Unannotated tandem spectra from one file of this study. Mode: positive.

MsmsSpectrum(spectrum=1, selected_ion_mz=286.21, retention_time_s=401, peaks={
    268.04: 1000,
    269.09: 450,
    241.21: 185,
    252.09: 181,
    156.97: 138,
    270.07: 92,
    240.04: 82,
    210.90: 77,
    273.44: 66,
    239.14: 64
})

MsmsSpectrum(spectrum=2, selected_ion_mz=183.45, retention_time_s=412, peaks={
    164.91: 1000,
    165.89: 600,
    135.94: 194,
    136.95: 131,
    108.90: 63,
    154.96: 49,
    153.87: 43,
    166.88: 31,
    164.04: 30,
    66.79: 25
})

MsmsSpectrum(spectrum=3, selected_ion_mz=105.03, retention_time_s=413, peaks={
    86.76: 1000,
    59.86: 398,
    85.82: 325,
    55.79: 247,
    57.80: 164,
    87.90: 50,
    92.43: 45,
    83.65: 37
})

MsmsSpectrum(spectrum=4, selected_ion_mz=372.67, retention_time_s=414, peaks={
    354.11: 1000,
    355.13: 797,
    191.91: 765,
    281.85: 686,
    254.07: 397,
    255.24: 291,
    362.50: 285,
    257.05: 250,
    353.21: 246,
    281.02: 183
})

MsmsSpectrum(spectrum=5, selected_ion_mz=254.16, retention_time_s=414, peaks={
    195.00: 1000,
    236.99: 979,
    194.03: 850,
    196.09: 148,
    238.18: 137,
    158.16: 58,
    235.01: 53,
    193.00: 37,
    86.04: 34,
    220.24: 27
})

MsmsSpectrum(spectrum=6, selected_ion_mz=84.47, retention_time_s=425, peaks={
    66.83: 1000,
    55.85: 994,
    56.81: 254,
    71.68: 115
})

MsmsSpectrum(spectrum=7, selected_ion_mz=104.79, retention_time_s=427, peaks={
    86.85: 1000,
    85.82: 341,
    55.76: 330,
    59.84: 306,
    57.81: 115,
    87.81: 42
})

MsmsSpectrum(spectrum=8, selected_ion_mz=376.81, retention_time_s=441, peaks={
    260.96: 1000,
    358.10: 477,
    359.14: 388,
    245.08: 183,
    262.07: 145,
    229.90: 143,
    360.05: 133,
    231.00: 115,
    367.97: 114,
    366.59: 111
})

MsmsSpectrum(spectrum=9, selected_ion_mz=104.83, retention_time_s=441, peaks={
    86.78: 1000,
    55.77: 443,
    85.78: 357,
    59.81: 347,
    57.82: 148,
    87.74: 79,
    56.83: 30
})

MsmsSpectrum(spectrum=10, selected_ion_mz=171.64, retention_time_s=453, peaks={
    152.88: 1000,
    142.99: 225,
    154.00: 174,
    124.90: 168,
    125.99: 159,
    86.04: 74,
    127.05: 61,
    143.93: 59,
    142.11: 48,
    141.03: 45
})

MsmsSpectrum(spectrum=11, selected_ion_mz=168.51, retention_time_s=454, peaks={
    151.88: 1000,
    150.89: 957,
    121.92: 370,
    119.98: 364,
    120.92: 155,
    94.83: 122,
    140.93: 114,
    149.94: 104,
    123.94: 83,
    69.83: 74
})

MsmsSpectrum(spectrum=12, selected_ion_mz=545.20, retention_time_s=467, peaks={
    527.21: 1000,
    526.16: 462,
    427.15: 219,
    528.23: 214,
    365.04: 168,
    303.17: 154,
    331.18: 127,
    345.21: 118,
    319.29: 114,
    535.52: 113
})

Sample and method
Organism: Streptomyces coelicolor
Instrument: LTQ FT
Preparation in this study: nanoDESI-MS directly from colonies on agar; polar and non-polar extraction solvents; LTQ FT instrument.
Sample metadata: method: nanoDESI-MS polar; treatment: untreated control; material: colony on agar
Project: Streptomyces coelicolor vs. bacterial signaling molecules
